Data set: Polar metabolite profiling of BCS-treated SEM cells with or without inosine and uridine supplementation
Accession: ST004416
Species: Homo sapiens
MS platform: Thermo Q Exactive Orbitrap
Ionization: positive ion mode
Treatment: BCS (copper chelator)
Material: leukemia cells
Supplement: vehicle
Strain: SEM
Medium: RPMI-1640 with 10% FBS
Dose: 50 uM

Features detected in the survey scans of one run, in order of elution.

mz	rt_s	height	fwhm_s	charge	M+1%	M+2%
837.617	309	1.3e5	65	-	-	-
156.020	309	1.2e5	20	-	-	-
203.175	309	1.2e5	22	-	-	-
319.065	309	9.7e4	45	-	-	-
839.633	309	8.5e4	50	-	-	-
814.686	309	8.1e4	23	-	-	-
203.139	310	6.6e5	30	-	-	-
664.460	310	2.9e5	201	-	-	-
71.939	310	2.3e5	41	-	-	-
192.138	310	1.8e5	67	-	-	-
204.134	310	1.7e5	20	-	-	-
380.984	310	1.7e5	46	-	-	-
184.006	310	1.2e5	30	-	-	-
277.200	310	1.1e5	50	-	-	-
87.399	310	1.1e5	41	-	-	-
85.028	310	9.5e4	38	-	-	-
346.979	310	9.4e4	32	-	-	-
419.113	310	9.3e4	37	-	-	-
404.308	310	8.8e4	8	-	-	-
370.331	310	8.7e4	57	-	-	-
156.123	310	8.5e4	21	-	-	-
228.123	310	7.7e4	14	-	-	-
188.092	310	6.0e4	7	-	-	-
293.196	310	5.5e4	6	-	-	-
203.103	311	5.4e5	36	-	-	-
146.980	311	3.6e5	60	-	-	-
775.602	311	1.5e5	43	-	-	-
147.080	311	1.1e5	141	-	-	-
445.177	311	9.4e4	16	-	-	-
256.227	311	8.4e4	25	-	-	-
290.058	311	7.9e4	10	-	-	-
448.233	311	7.0e4	7	-	-	-
198.104	312	1.1e5	24	-	-	-
352.017	312	9.3e4	30	-	-	-
381.991	312	8.5e4	28	-	-	-
730.573	312	7.8e4	46	-	-	-
237.164	312	6.7e4	7	-	-	-
356.279	312	5.7e4	14	-	-	-
305.268	313	1.0e5	106	-	-	-
179.064	313	9.8e4	65	-	-	-
235.081	313	9.5e4	42	-	-	-
244.154	313	6.6e4	19	-	-	-
308.279	314	6.3e4	23	-	-	-
168.011	315	3.8e5	51	-	-	-
337.031	315	1.3e5	56	-	-	-
153.042	315	1.1e5	22	-	-	-
130.154	315	7.0e4	18	-	-	-
410.373	315	6.3e4	9	-	-	-
748.616	317	1.5e5	46	-	-	-
681.482	317	1.2e5	83	-	-	-
262.092	317	1.1e5	64	-	-	-
413.960	317	9.7e4	6	-	-	-
216.196	317	8.1e4	75	-	-	-
204.142	317	8.1e4	18	-	-	-
168.065	317	7.6e4	15	-	-	-
189.039	317	7.4e4	14	-	-	-
724.526	317	6.5e4	24	-	-	-
242.211	317	6.4e4	7	-	-	-
413.994	318	6.2e5	10	-	-	-
221.113	318	3.0e5	6	-	-	-
123.080	318	1.3e5	15	-	-	-
172.116	318	9.8e4	18	-	-	-
362.974	318	7.5e4	12	-	-	-
140.017	318	7.3e4	18	-	-	-
380.964	318	6.1e4	10	-	-	-
420.319	319	1.3e5	25	-	-	-
256.263	319	6.7e4	15	-	-	-
111.055	319	5.8e4	6	-	-	-
84.509	320	1.5e5	28	-	-	-
214.071	320	1.1e5	35	-	-	-
113.023	320	1.1e5	30	-	-	-
798.633	320	9.1e4	34	-	-	-
424.363	320	9.0e4	87	-	-	-
748.577	320	7.7e4	34	-	-	-
267.195	320	7.2e4	12	-	-	-
139.050	320	7.0e4	18	-	-	-
366.300	320	6.0e4	18	-	-	-
119.085	321	1.6e5	42	-	-	-
398.011	321	1.3e5	53	-	-	-
468.389	321	9.9e4	83	-	-	-
368.425	321	9.0e4	58	-	-	-
200.184	321	7.2e4	36	-	-	-
800.614	321	7.0e4	23	-	-	-
516.038	322	2.6e5	34	-	-	-
678.016	322	8.8e4	6	-	-	-
814.687	322	8.7e4	28	-	-	-
404.309	322	7.5e4	9	-	-	-
326.253	322	6.2e4	15	-	-	-
134.081	324	2.1e5	23	-	-	-
159.076	324	1.1e5	23	-	-	-
87.623	324	9.7e4	32	-	-	-
194.085	324	7.8e4	8	-	-	-
288.088	324	6.8e4	9	-	-	-
336.310	324	6.3e4	12	-	-	-
129.102	325	3.4e5	37	-	-	-
158.118	325	1.6e5	32	-	-	-
230.175	325	1.2e5	76	-	-	-
769.591	325	8.7e4	40	-	-	-
754.568	325	5.8e4	15	-	-	-
350.305	325	5.2e4	9	-	-	-
306.099	326	2.8e5	17	-	-	-
72.044	326	1.6e5	49	-	-	-
160.060	326	1.1e5	45	-	-	-
337.329	326	8.3e4	9	-	-	-
120.044	326	6.5e4	12	-	-	-
163.112	327	8.4e4	43	-	-	-
203.055	327	7.9e4	28	-	-	-
414.226	327	6.5e4	15	-	-	-
148.097	328	3.0e5	32	-	-	-
180.175	328	8.8e4	30	-	-	-
305.102	328	7.9e4	12	-	-	-
459.989	328	6.3e4	32	-	-	-
174.076	329	8.5e4	32	-	-	-
269.211	329	8.2e4	35	-	-	-
173.133	329	7.9e4	24	-	-	-
362.157	329	6.9e4	22	-	-	-
173.056	329	6.7e4	12	-	-	-
502.244	331	1.1e5	51	-	-	-
201.087	332	2.2e5	9	-	-	-
141.066	332	1.7e5	24	-	-	-
413.983	332	1.7e5	5	-	-	-
155.154	332	1.4e5	24	-	-	-
320.078	332	1.4e5	31	-	-	-
396.094	332	1.1e5	6	-	-	-
167.082	332	1.0e5	24	-	-	-
217.118	332	8.3e4	45	-	-	-
111.055	332	7.5e4	7	-	-	-
212.055	332	6.7e4	21	-	-	-
143.082	333	2.7e5	26	-	-	-
773.622	333	8.0e4	14	-	-	-
382.134	333	6.4e4	15	-	-	-
242.211	333	5.6e4	15	-	-	-
121.069	334	2.1e5	43	-	-	-
237.170	334	9.1e4	10	-	-	-
221.113	335	7.1e5	6	-	-	-
276.071	335	2.5e5	7	-	-	-
275.087	335	1.9e5	10	-	-	-
294.082	335	1.7e5	19	-	-	-
233.066	335	1.4e5	27	-	-	-
420.319	335	1.2e5	17	-	-	-
215.066	335	9.3e4	30	-	-	-
211.181	335	7.6e4	42	-	-	-
194.085	335	7.2e4	8	-	-	-
130.061	336	1.6e5	60	-	-	-
153.066	336	7.2e4	12	-	-	-
448.233	336	6.9e4	35	-	-	-
103.058	337	2.9e5	29	-	-	-
90.055	337	2.2e5	24	-	-	-
138.076	337	1.7e5	32	-	-	-
119.082	337	1.0e5	28	-	-	-
588.022	337	8.6e4	9	-	-	-
326.253	337	7.4e4	22	-	-	-
104.071	339	4.5e5	34	-	-	-
130.086	339	2.3e5	35	-	-	-
232.081	339	1.8e5	39	-	-	-
228.232	339	7.5e4	5	-	-	-
171.077	339	7.2e4	9	-	-	-
338.089	339	6.6e4	9	-	-	-
210.061	340	5.0e5	21	-	-	-
146.045	340	3.7e5	17	-	-	-
421.959	340	1.6e5	34	-	-	-
164.055	340	1.6e5	16	-	-	-
260.076	340	7.4e4	19	-	-	-
522.252	340	6.1e4	14	-	-	-
156.029	341	3.5e5	22	-	-	-
514.059	341	1.0e5	6	-	-	-
432.280	341	9.0e4	62	-	-	-
750.405	341	6.2e4	14	-	-	-
192.059	341	5.6e4	7	-	-	-
450.933	342	3.8e5	32	1	18	21
418.949	342	1.5e5	38	-	-	-
166.071	342	1.4e5	30	-	-	-
466.907	342	9.8e4	36	-	-	-
214.032	342	8.8e4	17	-	-	-
128.107	342	8.5e4	43	-	-	-
108.044	342	6.9e4	13	-	-	-
118.091	342	6.9e4	13	-	-	-
230.066	342	6.6e4	21	-	-	-
182.190	343	3.9e5	21	-	-	-
152.057	343	3.8e5	19	-	-	-
156.102	343	3.5e5	27	-	-	-
185.165	343	2.1e5	21	-	-	-
425.287	343	1.8e5	73	-	-	-
818.930	343	1.5e5	50	-	-	-
76.088	343	9.9e4	13	-	-	-
409.077	343	9.3e4	23	-	-	-
418.932	343	8.3e4	30	-	-	-
261.060	343	8.1e4	28	-	-	-
163.148	343	7.2e4	12	-	-	-
152.034	343	7.2e4	32	-	-	-
410.073	344	4.0e5	19	-	-	-
123.097	344	3.4e5	17	-	-	-
436.931	344	2.8e5	39	-	-	-
134.118	344	1.9e5	20	-	-	-
275.074	344	1.8e5	22	-	-	-
354.248	344	8.0e4	9	-	-	-
146.154	344	6.6e4	10	-	-	-
308.279	344	6.2e4	13	-	-	-
428.084	346	3.4e5	14	-	-	-
384.077	346	1.4e5	14	-	-	-
366.066	346	1.4e5	10	-	-	-
520.073	346	9.8e4	12	-	-	-
118.082	346	9.6e4	13	-	-	-
388.048	346	6.4e4	6	-	-	-
696.950	347	9.8e4	22	-	-	-
702.537	347	7.0e4	15	-	-	-
241.154	348	6.5e5	24	1	16	-
173.165	348	3.6e5	13	-	-	-
435.938	348	3.1e5	46	-	-	-
90.547	348	2.5e5	54	-	-	-
90.659	348	7.9e4	45	-	-	-
330.336	348	6.4e4	9	-	-	-
556.441	348	6.3e4	24	-	-	-
293.196	348	4.7e4	7	-	-	-
116.059	349	1.5e5	22	-	-	-
203.175	349	1.3e5	12	-	-	-
691.995	349	1.1e5	37	-	-	-
172.116	349	8.9e4	32	-	-	-
87.399	349	7.4e4	9	-	-	-
331.209	349	7.3e4	13	-	-	-
171.186	349	7.1e4	12	-	-	-
404.309	349	6.7e4	6	-	-	-
800.614	349	6.7e4	10	-	-	-
139.050	349	6.5e4	7	-	-	-
116.065	350	4.0e5	16	-	-	-
132.138	350	3.9e5	10	-	-	-
116.103	350	3.6e5	9	-	-	-
116.078	350	2.5e5	20	-	-	-
116.084	350	1.5e5	14	-	-	-
188.128	350	1.2e5	44	-	-	-
261.131	350	1.2e5	58	-	-	-
501.002	350	8.5e4	31	-	-	-
350.157	350	7.2e4	8	-	-	-
242.222	351	2.0e5	16	-	-	-
830.906	351	1.3e5	39	-	-	-
418.949	351	1.1e5	15	-	-	-
396.199	351	9.7e4	66	-	-	-
445.177	351	8.7e4	43	-	-	-
152.071	351	6.1e4	23	-	-	-
128.143	353	3.4e5	14	-	-	-
309.227	353	2.8e5	176	-	-	-
459.974	353	1.8e5	56	1	34	-
122.089	353	1.4e5	8	-	-	-
118.122	353	1.4e5	6	-	-	-
237.169	353	9.7e4	18	-	-	-
155.107	353	8.0e4	52	-	-	-
778.515	354	2.2e5	30	1	65	-
159.113	354	1.4e5	167	-	-	-
343.259	354	1.4e5	15	-	-	-
71.939	354	1.2e5	9	-	-	-
489.362	354	9.3e4	21	-	-	-
158.092	354	8.4e4	17	-	-	-
122.048	354	8.3e4	15	-	-	-
120.044	354	6.9e4	30	-	-	-
117.068	355	6.7e5	10	-	-	-
256.175	355	1.6e5	160	-	-	-
512.043	355	1.4e5	16	-	-	-
202.180	355	1.1e5	82	-	-	-
121.087	355	8.5e4	16	-	-	-
395.995	355	6.2e4	15	-	-	-
157.097	356	3.3e5	18	-	-	-
359.254	356	2.7e5	28	-	-	-
384.295	356	1.4e5	130	-	-	-
111.055	356	1.0e5	29	-	-	-
506.348	356	8.3e4	14	-	-	-
334.160	356	7.8e4	12	-	-	-
796.540	356	7.2e4	14	-	-	-
439.382	356	7.0e4	8	-	-	-
116.036	357	5.2e5	5	-	-	-
116.063	357	2.8e5	21	-	-	-
118.123	357	2.2e5	8	-	-	-
518.369	357	1.7e5	20	-	-	-
420.319	357	9.7e4	13	-	-	-
447.347	357	8.5e4	24	-	-	-
237.164	357	8.1e4	13	-	-	-
201.160	357	7.5e4	6	-	-	-
370.279	357	7.2e4	22	-	-	-
277.200	357	7.1e4	15	-	-	-
121.081	358	6.8e5	23	-	-	-
157.170	358	5.7e5	13	-	-	-
163.112	358	1.1e5	38	-	-	-
166.123	358	9.8e4	10	-	-	-
112.076	358	7.5e4	15	-	-	-
544.015	359	1.5e5	14	-	-	-
839.913	359	1.3e5	15	-	-	-
199.144	359	1.0e5	68	-	-	-
280.162	359	9.8e4	64	-	-	-
231.134	359	7.4e4	8	-	-	-
144.102	359	6.6e4	10	-	-	-
354.248	359	6.3e4	10	-	-	-
108.044	359	5.5e4	13	-	-	-
87.399	359	4.7e4	7	-	-	-
501.390	361	2.9e5	32	1	38	-
229.154	361	2.5e5	14	-	-	-
410.374	361	1.9e5	64	-	-	-
295.211	361	1.5e5	159	-	-	-
141.139	361	1.4e5	10	-	-	-
534.380	361	8.4e4	14	-	-	-
830.456	361	8.2e4	28	-	-	-
441.946	361	7.7e4	13	-	-	-
228.087	362	4.6e5	5	-	-	-
116.105	362	3.5e5	15	-	-	-
620.436	362	2.7e5	123	-	-	-
159.157	362	2.5e5	14	-	-	-
302.243	362	1.7e5	38	-	-	-
469.400	362	1.4e5	22	-	-	-
752.514	362	1.1e5	107	-	-	-
150.112	362	1.1e5	80	-	-	-
514.314	362	9.8e4	15	-	-	-
186.124	362	8.5e4	35	-	-	-
476.306	362	8.4e4	12	-	-	-
274.274	362	8.0e4	8	-	-	-
428.384	363	1.4e5	35	-	-	-
159.149	363	1.2e5	10	-	-	-
200.184	363	9.2e4	16	-	-	-
485.395	363	8.0e4	14	-	-	-
77.091	364	6.0e5	19	-	-	-
143.154	364	3.4e5	10	-	-	-
496.939	364	1.1e5	56	-	-	-
133.079	364	7.0e4	58	-	-	-
477.369	364	6.8e4	8	-	-	-
386.162	364	6.2e4	8	-	-	-
90.091	365	5.1e5	12	-	-	-
444.379	365	5.0e5	126	1	36	-
457.304	365	3.9e5	74	1	34	-
852.888	365	3.8e5	19	1	42	41
206.077	365	2.2e5	19	-	-	-
124.024	365	2.1e5	25	-	-	-
205.118	365	1.6e5	59	-	-	-
858.895	365	1.3e5	20	-	-	-
161.165	365	1.1e5	12	-	-	-
456.917	365	1.1e5	18	-	-	-
113.107	365	9.5e4	13	-	-	-
435.219	365	7.4e4	16	-	-	-
440.942	366	3.3e5	29	-	-	-
114.128	366	1.4e5	19	-	-	-
181.028	366	1.4e5	16	-	-	-
170.129	366	7.8e4	7	-	-	-
101.107	368	2.1e5	9	-	-	-
347.058	369	3.5e5	20	-	-	-
311.037	369	1.7e5	15	-	-	-
167.048	369	1.5e5	24	-	-	-
191.102	369	1.4e5	10	-	-	-
146.165	369	9.7e4	25	-	-	-
114.055	369	7.0e4	12	-	-	-
116.038	370	4.7e5	9	-	-	-
630.048	370	1.5e5	47	-	-	-
158.096	370	1.4e5	101	-	-	-
284.134	370	1.3e5	13	-	-	-
286.248	370	1.2e5	40	-	-	-
262.128	370	9.7e4	8	-	-	-
227.064	370	8.4e4	13	-	-	-
433.108	370	6.9e4	7	-	-	-
176.092	371	2.1e5	18	-	-	-
129.139	371	2.0e5	10	-	-	-
653.103	371	1.8e5	16	-	-	-
710.997	371	1.7e5	12	-	-	-
168.150	371	1.6e5	13	-	-	-
389.031	371	1.5e5	27	-	-	-
135.092	371	1.4e5	8	-	-	-
304.150	371	1.4e5	14	-	-	-
176.139	371	1.3e5	20	-	-	-
213.160	371	1.2e5	62	-	-	-
369.079	371	8.7e4	9	-	-	-
327.032	372	2.1e5	17	-	-	-
142.123	372	2.0e5	50	-	-	-
270.073	372	1.4e5	13	-	-	-
518.257	372	1.2e5	25	-	-	-
681.029	373	3.2e5	15	-	-	-
277.055	373	1.8e5	23	-	-	-
189.123	373	1.7e5	27	-	-	-
188.176	373	1.3e5	21	-	-	-
280.090	373	9.1e4	8	-	-	-
387.089	374	1.2e5	19	-	-	-
260.113	374	1.1e5	14	-	-	-
123.055	374	1.0e5	19	-	-	-
116.103	376	4.6e5	12	-	-	-
485.070	376	3.8e5	20	1	30	-
115.123	376	1.9e5	9	-	-	-
469.037	376	1.0e5	9	-	-	-
200.176	376	1.0e5	6	-	-	-
301.053	377	6.0e5	37	-	-	-
703.011	377	2.6e5	14	-	-	-
299.037	377	2.0e5	15	-	-	-
345.080	377	1.8e5	18	-	-	-
273.038	377	1.5e5	13	-	-	-
559.998	377	1.4e5	14	-	-	-
397.074	377	1.1e5	10	-	-	-
446.059	377	9.9e4	10	-	-	-
138.091	377	9.0e4	35	-	-	-
301.032	378	4.8e5	29	-	-	-
380.155	378	2.3e5	28	-	-	-
517.097	378	1.2e5	13	-	-	-
571.108	378	1.1e5	6	-	-	-
324.092	378	1.1e5	13	-	-	-
382.134	379	7.9e5	24	-	-	-
189.087	379	4.6e5	18	-	-	-
547.127	379	2.3e5	20	-	-	-
786.163	379	2.2e5	15	-	-	-
205.082	379	1.8e5	14	-	-	-
